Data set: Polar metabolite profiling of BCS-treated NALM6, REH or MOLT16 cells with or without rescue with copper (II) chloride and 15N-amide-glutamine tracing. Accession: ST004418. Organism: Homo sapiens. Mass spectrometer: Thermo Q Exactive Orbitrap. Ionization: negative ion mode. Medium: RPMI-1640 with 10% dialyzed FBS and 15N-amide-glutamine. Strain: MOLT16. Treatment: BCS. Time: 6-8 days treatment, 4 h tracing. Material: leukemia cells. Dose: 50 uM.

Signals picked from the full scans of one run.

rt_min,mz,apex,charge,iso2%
10.13,362.994,1.7e5,-,-
10.13,462.027,1.6e5,-,-
10.13,322.981,1.4e5,-,-
10.13,250.987,1.4e5,-,-
10.13,405.068,1.4e5,-,-
10.15,83.025,1.1e6,-,-
10.15,99.020,3.9e5,-,-
10.15,84.009,2.4e5,-,-
10.17,427.029,2.4e5,-,-
10.18,599.020,4.8e5,-,-
10.18,628.056,1.4e5,-,-
10.20,302.534,1.7e6,2,-
10.20,191.012,1.2e6,-,-
10.20,191.008,4.4e5,-,-
10.20,251.018,3.7e5,-,-
10.20,148.995,2.6e5,-,-
10.20,397.043,2.3e5,-,-
10.20,587.997,1.5e5,-,-
10.20,233.007,1.4e5,-,-
10.20,236.998,1.4e5,-,-
10.24,412.051,2.5e5,-,-
10.24,503.983,2.1e5,-,-
10.25,109.042,2.1e6,-,-
10.25,361.018,2.0e6,-,-
10.25,443.014,2.0e6,-,-
10.25,98.025,1.6e6,-,-
10.25,379.029,1.4e6,-,-
10.25,599.020,1.2e6,-,-
10.25,161.010,1.2e6,-,-
10.25,96.970,9.8e5,-,-
10.25,111.022,7.3e5,-,-
10.25,86.025,6.7e5,-,-
10.25,365.054,5.1e5,-,-
10.25,82.030,4.6e5,-,-
10.25,396.971,3.9e5,-,-
10.25,166.016,3.5e5,-,-
10.25,504.059,3.4e5,-,-
10.25,133.016,3.2e5,-,-
10.25,242.177,2.6e5,-,-
10.25,398.058,2.5e5,-,-
10.25,487.021,2.4e5,-,-
10.25,381.032,2.1e5,-,-
10.25,250.987,1.7e5,-,-
10.25,365.994,1.5e5,-,-
10.25,407.005,1.3e5,-,-
10.27,421.073,1.9e6,1,10
10.27,617.031,1.4e6,-,-
10.27,147.037,9.3e5,-,-
10.27,168.992,6.1e5,-,-
10.27,86.001,4.2e5,-,-
10.27,229.977,4.1e5,-,-
10.27,619.082,4.1e5,-,-
10.27,404.066,3.8e5,-,-
10.27,439.014,3.0e5,-,-
10.27,283.265,3.0e5,-,-
10.27,421.003,2.8e5,-,-
10.27,84.017,2.8e5,-,-
10.27,193.036,2.4e5,-,-
10.27,207.052,2.3e5,-,-
10.27,119.000,2.0e5,-,-
10.27,235.027,1.9e5,-,-
10.27,381.543,1.8e5,-,-
10.27,540.005,1.6e5,-,-
10.27,263.041,1.5e5,-,-
10.27,555.064,1.4e5,-,-
10.29,613.141,3.2e5,-,-
10.29,637.049,2.1e5,-,-
10.29,605.003,1.7e5,-,-
10.30,131.000,2.1e6,-,-
10.30,152.982,1.2e6,-,-
10.30,100.012,9.3e5,-,-
10.30,174.014,6.3e5,-,-
10.30,307.989,4.2e5,-,-
10.30,86.987,4.1e5,-,-
10.30,444.017,4.1e5,-,-
10.30,299.039,3.9e5,-,-
10.30,457.024,3.1e5,-,-
10.30,317.050,3.1e5,-,-
10.30,245.031,3.0e5,-,-
10.30,366.971,2.8e5,-,-
10.30,110.993,2.2e5,-,-
10.30,275.014,1.9e5,-,-
10.30,261.062,1.8e5,-,-
10.30,313.004,1.7e5,-,-
10.30,364.058,1.6e5,-,-
10.30,400.844,1.4e5,-,-
10.32,502.981,8.8e5,-,-
10.32,143.000,1.3e6,-,-
10.32,385.052,9.8e5,1,-
10.32,281.028,7.1e5,-,-
10.32,86.033,5.9e5,-,-
10.32,89.013,4.3e5,-,-
10.32,251.018,4.2e5,-,-
10.32,505.032,3.0e5,-,-
10.32,319.048,2.6e5,-,-
10.32,351.094,2.6e5,-,-
10.32,453.090,2.2e5,-,-
10.32,219.176,2.1e5,-,-
10.32,406.993,2.0e5,-,-
10.32,81.046,1.9e5,-,-
10.32,394.041,1.7e5,-,-
10.34,618.034,4.2e5,1,-
10.34,379.050,2.3e5,-,-
10.34,430.061,2.3e5,-,-
10.35,403.062,2.0e6,-,-
10.35,341.073,1.2e6,1,-
10.35,520.992,1.1e6,-,-
10.35,635.041,8.6e5,1,-
10.35,361.039,8.4e5,-,-
10.35,102.028,5.4e5,-,-
10.35,397.043,3.2e5,-,-
10.35,653.052,2.8e5,-,-
10.35,655.059,2.7e5,-,-
10.35,263.018,2.5e5,-,-
10.35,673.070,2.5e5,-,-
10.35,169.016,2.4e5,-,-
10.35,301.018,2.4e5,-,-
10.35,641.063,2.1e5,-,-
10.35,279.948,1.5e5,-,-
10.35,405.067,1.3e5,-,-
10.37,429.059,1.7e6,-,-
10.37,73.030,1.1e6,-,-
10.37,129.026,1.1e6,-,-
10.37,343.029,9.5e5,1,-
10.37,191.090,9.5e5,-,-
10.37,405.029,9.4e5,-,-
10.37,208.047,8.5e5,-,-
10.37,539.002,4.6e5,-,-
10.37,276.988,3.7e5,-,-
10.37,87.030,3.7e5,-,-
10.37,126.021,3.1e5,-,-
10.37,209.111,2.8e5,-,-
10.37,428.950,2.5e5,-,-
10.37,235.027,2.2e5,-,-
10.37,425.016,2.2e5,-,-
10.37,421.040,1.9e5,-,-
10.37,439.050,1.8e5,-,-
10.37,247.047,1.7e5,-,-
10.37,512.091,1.7e5,-,-
10.37,620.086,1.7e5,-,-
10.37,427.007,1.6e5,-,-
10.37,557.079,1.4e5,-,-
10.37,573.041,1.3e5,-,-
10.39,601.071,1.3e6,1,-
10.39,461.025,6.7e5,1,-
10.39,320.063,5.3e5,-,-
10.39,583.060,5.3e5,-,-
10.39,276.073,2.1e5,-,-
10.39,436.055,1.7e5,-,-
10.40,217.017,1.3e6,-,-
10.40,375.038,1.2e6,-,-
10.40,381.048,1.1e6,1,-
10.40,257.982,9.1e5,1,20
10.40,393.049,8.7e5,1,-
10.40,277.057,7.9e5,1,-
10.40,382.064,7.5e5,1,-
10.40,294.084,4.6e5,-,-
10.40,321.047,4.5e5,-,-
10.40,586.993,3.7e5,-,-
10.40,95.980,3.3e5,-,-
10.40,213.003,3.3e5,-,-
10.40,392.051,2.7e5,-,-
10.40,132.032,2.5e5,-,-
10.40,409.015,2.5e5,-,-
10.40,291.084,2.1e5,-,-
10.40,380.051,2.1e5,-,-
10.40,381.080,2.1e5,-,-
10.40,424.055,1.9e5,-,-
10.40,412.051,1.9e5,-,-
10.40,362.042,1.8e5,-,-
10.40,530.101,1.8e5,-,-
10.40,585.077,1.7e5,-,-
10.40,263.041,1.7e5,-,-
10.40,362.085,1.5e5,-,-
10.40,319.031,1.4e5,-,-
10.40,405.017,1.3e5,-,-
10.41,401.086,1.5e5,-,-
10.42,129.016,8.3e5,-,-
10.42,129.031,3.3e5,-,-
10.42,194.028,3.0e5,-,-
10.42,377.016,2.9e5,-,-
10.42,83.025,2.7e5,-,-
10.42,156.014,2.3e5,-,-
10.42,122.026,2.3e5,-,-
10.42,465.089,2.3e5,-,-
10.42,539.069,1.9e5,-,-
10.42,459.009,1.6e5,-,-
10.42,355.053,1.6e5,-,-
10.42,423.056,1.5e5,-,-
10.42,382.966,1.5e5,-,-
10.42,293.052,1.5e5,-,-
10.42,521.994,1.4e5,-,-
10.42,523.043,1.3e5,-,-
10.42,371.047,1.3e5,-,-
10.44,439.036,2.9e5,-,-
10.44,140.013,1.7e6,-,-
10.44,209.021,1.0e6,-,-
10.44,421.024,1.0e6,-,-
10.44,184.026,9.8e5,-,-
10.44,440.999,8.8e5,1,-
